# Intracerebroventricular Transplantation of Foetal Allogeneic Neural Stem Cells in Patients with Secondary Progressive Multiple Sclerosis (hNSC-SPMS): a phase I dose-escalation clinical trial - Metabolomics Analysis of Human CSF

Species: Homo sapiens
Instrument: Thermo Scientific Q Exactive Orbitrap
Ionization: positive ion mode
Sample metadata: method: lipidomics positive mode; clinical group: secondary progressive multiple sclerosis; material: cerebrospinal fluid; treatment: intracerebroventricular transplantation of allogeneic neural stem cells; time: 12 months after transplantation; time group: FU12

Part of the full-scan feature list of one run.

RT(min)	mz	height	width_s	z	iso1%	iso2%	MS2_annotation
0.38	726.9347	3.0e5	5	-	-	-
0.40	316.9205	5.7e5	5	-	-	-
0.40	265.0352	4.9e5	6	-	-	-
0.40	191.0766	3.7e5	14	-	-	-
0.40	355.0280	3.2e5	5	-	-	-
0.42	263.0560	5.2e6	5	-	-	-
0.49	453.1666	3.3e7	5	1	27	5
0.49	415.2108	2.7e7	6	1	27	4
0.49	437.1928	2.5e7	6	1	27	-
0.49	474.2673	9.2e6	8	-	-	-
0.49	867.3699	5.0e6	4	1	52	23
0.49	432.2376	4.3e6	6	1	28	-
0.49	851.3960	2.1e6	4	1	51	15
0.49	329.0066	1.1e6	32	-	-	-
0.49	247.0037	9.0e5	39	1	14	14
0.49	281.1380	8.5e5	5	1	18	-	C15H21O5+
0.49	502.3157	5.6e5	6	1	32	-
0.49	519.1960	4.2e5	4	1	28	-
0.49	262.9815	3.6e5	47	-	-	-
0.51	411.0097	5.2e5	24	1	21	-
0.51	493.0126	5.0e5	22	1	28	-
0.59	344.9842	5.8e5	33	1	9	-
0.64	413.0726	5.5e5	6	1	32	17
0.66	263.0559	4.2e6	8	-	-	-
0.66	285.0378	5.9e5	6	-	-	-
0.66	264.0552	5.4e5	6	-	-	-
0.66	265.0528	4.5e5	8	-	-	-
0.68	323.0644	3.8e5	8	1	25	20
0.76	223.0634	2.0e7	8	-	-	-
0.76	337.0744	1.5e7	6	1	23	13
0.76	297.0821	8.5e6	6	-	-	-
0.76	299.0614	4.6e6	6	-	-	-
0.76	225.0426	4.2e6	6	1	3	9
0.76	341.1082	2.7e6	8	1	19	13
0.76	224.0625	2.6e6	8	1	8	6
0.76	283.1208	2.6e6	9	1	13	10
0.76	315.0925	2.3e6	6	-	-	-
0.76	353.0484	2.0e6	6	1	21	20
0.76	225.0601	2.0e6	8	1	4	4
0.76	281.0505	1.7e6	6	-	-	-
0.76	298.0813	1.6e6	6	-	-	-
0.76	264.0899	1.5e6	8	-	-	-
0.76	227.0218	1.4e6	6	-	-	-
0.76	248.0586	1.3e6	6	-	-	-
0.76	285.1001	1.2e6	8	-	-	-
0.76	332.1191	1.2e6	6	-	-	-
0.76	299.0786	1.1e6	8	1	13	5
0.76	250.0378	1.0e6	6	-	-	-
0.76	322.0773	1.0e6	6	1	18	14
0.76	300.0604	8.6e5	6	-	-	-
0.76	229.0012	7.7e5	6	-	-	-
0.76	287.0794	6.5e5	8	-	-	-
0.76	301.0580	6.3e5	6	-	-	-
0.76	269.0688	5.8e5	8	-	-	-
0.76	267.0895	5.4e5	8	-	-	-
0.76	226.0420	5.4e5	6	-	-	-
0.76	252.0171	5.2e5	6	-	-	-
0.76	316.0919	4.3e5	6	-	-	-
0.76	207.0315	4.0e5	8	-	-	-
0.76	289.0586	3.3e5	8	-	-	-
0.76	317.0893	3.1e5	6	1	14	-
0.76	266.0691	3.1e5	6	-	-	-
0.78	415.2109	3.5e7	8	1	26	4
0.78	453.1668	1.3e7	11	1	27	6
0.78	432.2375	6.3e6	8	1	28	4
0.78	867.3700	1.8e6	6	1	56	22
0.78	281.1380	1.1e6	8	1	18	-
0.78	851.3961	1.1e6	6	1	51	14
0.78	846.4405	4.5e5	6	1	54	19
0.78	295.1173	3.1e5	8	1	17	-
0.78	519.1963	3.1e5	8	1	26	-
0.80	473.2640	3.3e7	11	1	30	5
0.80	460.2687	3.3e6	9	1	32	6
0.80	502.3157	1.2e6	8	1	27	5
0.80	446.2531	4.5e5	9	1	33	-
0.80	397.2006	3.3e5	8	1	29	-
0.85	165.0508	8.3e5	76	-	-	-
0.85	225.1081	6.8e5	65	-	-	-
1.04	413.0728	3.1e5	7	1	24	16
1.06	184.0818	1.6e6	109	-	-	-
1.08	181.0283	4.1e5	78	-	-	-
1.17	337.0745	1.2e7	6	1	22	13
1.17	315.0926	3.4e6	7	-	-	-
1.17	332.1191	1.8e6	7	1	20	14
1.17	353.0485	1.4e6	6	1	21	-
1.17	316.0920	6.6e5	7	-	-	-
1.17	317.0894	4.9e5	7	1	15	-
1.17	397.0831	3.6e5	6	1	35	25
1.19	285.1002	2.9e6	7	-	-	-
1.19	269.0689	1.4e6	7	-	-	-
1.19	271.0481	7.7e5	7	-	-	-
1.19	284.1208	7.1e5	9	1	15	-
1.19	249.0573	5.2e5	6	-	-	-
1.19	329.1262	5.1e5	11	1	23	9
1.21	223.0634	6.2e7	7	-	-	-
1.21	297.0821	6.1e7	6	1	23	14
1.21	389.1112	4.0e7	6	1	31	18
1.21	371.1008	3.3e7	6	1	31	18
1.21	299.0614	3.1e7	6	-	-	-
1.21	411.0931	2.5e7	6	1	31	18
1.21	281.0506	1.6e7	5	-	-	-
1.21	341.1083	1.5e7	7	1	22	13
1.21	225.0427	1.4e7	7	-	-	-
1.21	209.1022	1.0e7	6	1	5	7
1.21	355.0694	8.3e6	6	1	28	16
1.21	224.0626	8.1e6	7	1	10	7
1.21	322.0773	7.3e6	5	-	-	-
1.21	283.1209	6.4e6	7	-	-	-
1.21	225.0602	6.2e6	7	1	3	4
1.21	300.0608	6.0e6	6	-	-	-
1.21	427.0672	4.8e6	6	1	29	25
1.21	227.0219	4.5e6	7	-	-	-
1.21	248.0586	4.4e6	6	-	-	-
1.21	301.0580	4.0e6	6	-	-	-
1.21	211.0815	3.9e6	6	1	4	6
1.21	149.0448	3.8e6	5	1	5	8
1.21	167.0553	3.4e6	6	1	4	7	C5H11O6+
1.21	250.0379	3.2e6	6	-	-	-
1.21	190.0712	3.0e6	5	-	-	-
1.21	264.0900	3.0e6	7	-	-	-
1.21	282.0497	2.8e6	5	-	-	-
1.21	191.0916	2.6e6	5	-	-	-
1.21	434.1692	2.5e6	6	1	32	17
1.21	229.0012	2.4e6	7	-	-	-
1.21	151.0240	2.2e6	5	-	-	-
1.21	406.1379	2.1e6	5	1	29	16
1.21	226.0420	1.9e6	7	1	9	8
1.21	192.0505	1.9e6	5	1	5	-
1.21	287.0794	1.9e6	7	-	-	-
1.21	283.0474	1.9e6	5	-	-	-
1.21	169.0346	1.7e6	5	-	-	-
1.21	251.1491	1.6e6	6	-	-	-
1.21	207.0314	1.6e6	7	1	2	12
1.21	252.0171	1.5e6	7	-	-	-
1.21	283.0303	1.5e6	6	-	-	-
1.21	227.0394	1.4e6	6	-	-	-
1.21	338.1086	1.4e6	6	1	22	13
1.21	323.0766	1.3e6	5	-	-	-
1.21	267.0896	1.2e6	9	-	-	-
1.21	210.1017	9.4e5	6	1	7	-
1.21	324.0739	9.0e5	5	1	21	-
1.21	289.0587	8.8e5	7	-	-	-
1.21	359.1188	7.7e5	6	1	23	15
1.21	193.0710	7.4e5	5	-	-	-
1.21	285.1172	6.8e5	7	-	-	-
1.21	266.0691	6.4e5	7	-	-	-
1.21	420.1534	6.1e5	6	1	33	-
1.21	228.0210	5.9e5	7	1	11	-
1.21	302.0568	5.5e5	6	-	-	-
1.21	357.1395	5.0e5	5	-	-	-
1.21	213.0607	4.9e5	6	-	-	-
1.21	229.0188	4.4e5	6	-	-	-
1.21	393.1054	4.1e5	6	-	-	-
1.21	471.1018	4.0e5	5	-	-	-
1.21	433.0753	3.9e5	6	-	-	-
1.21	251.0366	3.9e5	6	-	-	-
1.21	343.0889	3.6e5	7	-	-	-
1.21	171.0138	3.5e5	5	-	-	-
1.21	265.0895	3.5e5	7	-	-	-
1.21	174.0400	3.4e5	5	-	-	-
1.21	375.0945	3.4e5	5	1	17	-
1.21	212.0809	3.4e5	6	-	-	-
1.21	168.0549	3.4e5	5	-	-	-
1.21	150.0443	3.3e5	6	-	-	-
1.21	286.0992	3.2e5	7	-	-	-
1.21	179.8773	3.2e5	6	-	-	-
1.21	230.0004	3.0e5	7	-	-	-
1.23	408.1172	1.2e6	6	1	29	20
1.23	391.0907	9.0e5	9	1	23	20
1.23	520.3394	4.1e5	7	1	30	-	LPC 18:2, C26H50NO7P [M+H]+
1.23	331.1055	4.0e5	11	-	-	-
1.23	359.0280	3.5e5	6	1	25	-
1.25	395.2763	5.5e5	7	1	21	-
1.25	433.1375	3.6e5	5	1	42	-
1.38	496.3392	8.6e5	6	1	28	-
1.46	522.3550	3.6e5	5	-	-	-	LPC 18:1, C26H52NO7P [M+H]+
1.48	325.2345	6.8e5	5	-	-	-
1.48	405.1062	3.1e5	5	-	-	-
1.55	463.1298	1.1e8	6	1	42	25
1.55	445.1194	6.0e7	6	1	39	23
1.55	480.1565	2.7e7	6	1	40	25
1.55	485.1119	2.2e7	7	1	39	23
1.55	429.0882	7.6e6	6	1	35	21
1.55	501.0858	5.2e6	7	1	35	29
1.55	508.1879	4.4e6	8	1	42	22
1.55	241.0738	2.9e6	6	-	-	-
1.55	467.1235	2.2e6	5	1	23	-
1.55	494.1721	1.1e6	11	1	32	-
1.55	373.0796	5.1e5	12	1	20	20
1.55	243.0708	3.2e5	5	-	-	-
1.55	545.1196	3.1e5	5	1	39	58
1.57	371.1007	1.2e8	8	1	34	17
1.57	297.0821	1.1e8	6	1	21	14
1.57	223.0633	9.5e7	6	-	-	-
1.57	299.0614	5.0e7	6	-	-	-
1.57	281.0505	2.9e7	6	-	-	-
1.57	341.1082	2.5e7	10	1	22	13
1.57	355.0694	2.3e7	7	1	28	16
1.57	225.0426	2.0e7	6	1	2	10
1.57	209.1022	1.8e7	8	1	6	7
1.57	224.0623	1.2e7	6	1	8	7
1.57	322.0773	1.1e7	6	-	-	-
1.57	300.0606	9.9e6	6	-	-	-
1.57	225.0601	9.6e6	6	1	3	3
1.57	283.1208	9.3e6	10	-	-	-
1.57	149.0447	7.4e6	6	1	4	8
1.57	301.0579	6.8e6	6	-	-	-
1.57	167.0553	6.8e6	6	1	4	8
1.57	211.0814	6.3e6	7	1	6	6
1.57	227.0218	6.0e6	6	-	-	-
1.57	191.0916	5.7e6	6	1	7	7
1.57	248.0586	5.3e6	6	-	-	-
1.57	190.0712	5.2e6	6	1	6	8
1.57	282.0495	5.0e6	6	-	-	-
1.57	251.1490	3.8e6	8	1	6	6
1.57	283.0473	3.7e6	6	-	-	-
1.57	285.1001	3.7e6	10	-	-	-
1.57	264.0899	3.7e6	8	1	2	9
1.57	250.0378	3.6e6	6	-	-	-
1.57	151.0240	3.4e6	6	1	3	6
1.57	229.0012	3.1e6	6	-	-	-
1.57	207.0316	2.9e6	6	1	4	10
1.57	521.1831	2.8e6	7	1	47	25
1.57	192.0504	2.7e6	6	1	4	5
1.57	169.0345	2.5e6	6	1	4	7
1.57	283.0302	2.5e6	6	-	-	-
1.57	226.0419	2.5e6	7	1	8	6
1.57	338.1085	2.4e6	8	1	21	16
1.57	323.0765	2.1e6	6	-	-	-
1.57	252.0171	1.9e6	6	-	-	-
1.57	269.0688	1.7e6	8	-	-	-
1.57	210.1017	1.6e6	8	1	10	6
1.57	324.0738	1.5e6	6	1	28	-
1.57	267.0895	1.5e6	11	-	-	-
1.57	193.0710	1.3e6	6	-	-	-
1.57	375.0942	1.3e6	8	1	18	-
1.57	449.1144	1.1e6	5	1	29	-
1.57	289.0586	1.1e6	8	-	-	-
1.57	359.1188	1.1e6	10	1	24	17
1.57	357.1395	1.1e6	8	1	26	14
1.57	285.1172	9.4e5	10	1	10	-
1.57	462.1461	9.4e5	5	-	-	-
1.57	271.0480	9.3e5	7	-	-	-
1.57	302.0569	9.0e5	7	-	-	-
1.57	227.1125	8.8e5	7	-	-	-
1.57	266.0690	8.6e5	7	-	-	-
1.57	150.0443	7.9e5	6	-	-	-
1.57	228.0210	7.3e5	7	1	10	-
1.57	168.0548	7.2e5	6	-	-	-
1.57	266.9980	7.0e5	7	-	-	-
1.57	213.0607	6.9e5	8	-	-	-
1.57	249.0571	6.5e5	6	-	-	-
1.57	174.0400	6.4e5	6	-	-	-
1.57	229.0188	6.2e5	7	-	-	-
1.57	285.0094	6.0e5	7	-	-	-
1.57	192.0910	5.9e5	6	-	-	-
1.57	268.9779	5.9e5	7	-	-	-
1.57	212.0807	5.8e5	8	-	-	-
1.57	179.8773	5.8e5	6	-	-	-
1.57	286.0990	5.1e5	10	-	-	-
1.57	250.0554	4.8e5	6	-	-	-
1.57	284.0469	4.8e5	6	-	-	-
1.57	230.0003	4.6e5	7	-	-	-
1.57	489.1060	4.5e5	6	1	24	-
1.57	171.0138	4.3e5	7	-	-	-
1.57	147.0657	4.3e5	6	-	-	-
1.57	287.0965	4.3e5	8	-	-	-
1.57	267.0341	4.2e5	8	-	-	-
1.57	265.0890	4.1e5	8	-	-	-
1.57	284.0288	4.0e5	7	-	-	-
1.57	507.0951	3.8e5	6	1	53	-
1.57	208.0310	3.7e5	7	-	-	-
1.57	152.0235	3.7e5	6	-	-	-
1.57	242.0727	3.6e5	5	-	-	-
1.57	230.9806	3.4e5	6	-	-	-
1.57	252.0347	3.2e5	6	-	-	-
1.57	303.0549	3.2e5	6	-	-	-
1.57	230.9980	3.2e5	6	-	-	-
1.57	133.0133	3.1e5	7	-	-	-
1.57	194.0298	3.1e5	6	-	-	-
1.58	389.1111	4.2e7	7	1	31	17
1.58	287.0794	2.4e6	7	-	-	-
1.58	406.1377	2.0e6	7	1	27	19
1.58	284.1207	1.1e6	11	1	9	8
1.58	253.1283	1.0e6	12	1	11	7
1.58	343.0887	6.0e5	11	-	-	-
1.58	393.1051	4.6e5	7	1	25	-
1.58	331.1053	4.6e5	11	1	13	-
1.58	471.1016	3.8e5	8	-	-	-
1.58	288.0782	3.5e5	6	-	-	-
1.61	359.0281	6.1e5	11	1	29	17
1.61	357.2996	3.0e5	13	1	30	-
1.63	408.1171	1.6e6	6	1	28	15
1.63	355.2838	1.5e6	13	1	25	-
1.63	403.1269	1.3e6	5	1	27	13
1.63	391.0904	1.1e6	6	1	27	18
1.63	237.0790	1.0e6	6	-	-	-
1.63	433.1375	6.6e5	7	1	33	-
1.63	395.2761	5.4e5	7	1	26	-
1.63	420.1532	5.2e5	10	1	25	20
1.63	520.3393	4.6e5	7	1	24	-
1.63	425.1087	3.6e5	5	-	-	-
1.73	558.1337	1.1e6	4	-	-	-
1.73	630.1722	4.2e5	6	1	62	40
1.73	671.1982	4.1e5	5	1	44	38
1.77	496.3393	1.1e6	6	1	25	-	C24H51NO7P+
1.79	353.2661	7.7e5	5	-	-	-
1.81	654.3306	1.7e6	5	-	-	-
1.81	313.2731	6.4e5	6	1	26	-	C19H37O3+
1.81	331.2833	3.7e5	5	-	-	-
1.83	371.1007	2.5e8	10	1	36	18
1.83	554.1752	1.8e8	5	1	52	35
1.83	537.1488	4.0e7	5	1	49	30
1.83	519.1383	1.8e7	5	1	44	29
1.83	595.2015	1.4e7	6	1	49	33
1.83	559.1307	1.2e7	6	1	53	31
1.83	582.2064	4.9e6	6	1	47	34
1.83	315.0925	4.4e6	5	-	-	-
1.83	575.1044	3.4e6	5	-	-	-
1.83	375.0937	2.9e6	10	-	-	-
1.83	503.1069	1.5e6	5	1	49	35
1.83	224.0669	1.4e6	5	-	-	-
1.83	568.1913	1.1e6	6	1	53	-
1.83	266.9979	7.5e5	10	-	-	-
1.83	316.0921	6.6e5	9	-	-	-
1.83	317.0892	5.3e5	5	-	-	-
1.83	341.0532	4.9e5	10	-	-	-
1.83	522.3553	4.4e5	7	1	33	-
1.83	578.1023	3.9e5	5	-	-	-
1.85	618.1005	1.1e6	5	1	48	35
1.85	405.1062	3.2e5	7	-	-	-
1.87	325.2348	3.3e5	7	-	-	-
1.87	285.2420	3.1e5	6	-	-	-
1.89	287.0794	1.7e6	12	-	-	-
1.89	285.1173	1.0e6	13	-	-	-
1.89	228.0210	5.7e5	11	-	-	-
1.89	285.0092	4.9e5	11	-	-	-
1.89	242.0727	4.4e5	11	1	14	-
1.89	249.0572	4.2e5	11	1	11	-
1.89	243.0708	3.7e5	12	-	-	-
1.89	208.0311	3.4e5	12	-	-	-
1.89	230.0006	3.1e5	6	-	-	-
1.91	463.1300	1.1e8	10	1	43	25	C23H22F3N2O3S+
1.91	297.0821	9.1e7	7	-	-	-
1.91	223.0633	7.6e7	11	-	-	-
1.91	445.1195	7.4e7	7	1	42	24
1.91	299.0614	3.5e7	7	-	-	-
1.91	341.1083	2.1e7	9	1	21	12
1.91	281.0505	2.1e7	7	-	-	-
1.91	298.0818	1.9e7	7	-	-	-
1.91	485.1120	1.6e7	10	1	41	23
1.91	209.1022	1.5e7	9	1	6	7
1.91	225.0426	1.4e7	10	-	-	-
1.91	299.0786	1.2e7	7	1	13	5
1.91	224.0628	1.0e7	11	1	9	7
1.91	429.0883	8.8e6	11	1	35	21
1.91	283.1208	8.4e6	12	-	-	-
1.91	225.0601	8.0e6	11	1	3	3
1.91	322.0773	7.5e6	7	-	-	-
1.91	300.0605	6.7e6	7	-	-	-
1.91	149.0447	5.3e6	7	1	4	7
1.91	167.0553	5.3e6	7	1	5	7
1.91	191.0916	4.7e6	7	1	7	8
1.91	301.0580	4.4e6	7	-	-	-
1.91	508.1883	4.0e6	9	1	43	25
1.91	227.0219	3.9e6	11	-	-	-
1.91	282.0497	3.8e6	7	1	8	11
1.91	190.0712	3.6e6	7	1	5	7
1.91	248.0586	3.5e6	11	-	-	-
1.91	251.1490	3.5e6	9	1	8	7
1.91	211.0814	3.5e6	9	-	-	-
1.91	501.0859	3.5e6	10	1	39	32
1.91	241.0739	3.4e6	11	-	-	-
1.91	207.0320	2.9e6	10	1	3	8
1.91	283.0472	2.8e6	7	-	-	-
1.91	264.0899	2.5e6	12	-	-	-
1.91	521.1831	2.5e6	9	1	43	-
1.91	467.1241	2.3e6	9	1	27	5
1.91	250.0378	2.2e6	11	-	-	-
1.91	229.0012	2.0e6	11	-	-	-
1.91	283.0302	1.9e6	7	-	-	-
1.91	226.0418	1.8e6	7	-	-	-
1.91	338.1086	1.8e6	9	1	23	13
1.91	151.0240	1.7e6	7	-	-	-
1.91	449.1135	1.6e6	6	1	20	-
1.91	323.0766	1.5e6	7	-	-	-
1.91	169.0345	1.4e6	9	-	-	-
1.91	227.0394	1.3e6	7	-	-	-
1.91	192.0505	1.3e6	7	1	5	-
1.91	210.1016	1.2e6	9	1	12	7
1.91	252.0171	1.1e6	11	-	-	-
1.91	357.1397	1.1e6	10	1	24	14
1.91	324.0739	1.1e6	7	1	27	-
1.91	269.0688	1.1e6	12	-	-	-
1.91	284.1207	1.0e6	13	-	-	-
1.91	359.1191	8.6e5	13	-	-	-
1.91	289.0586	8.3e5	12	-	-	-
1.91	462.1464	8.0e5	9	-	-	-
1.91	193.0710	7.9e5	7	-	-	-
1.91	227.1126	7.3e5	7	-	-	-
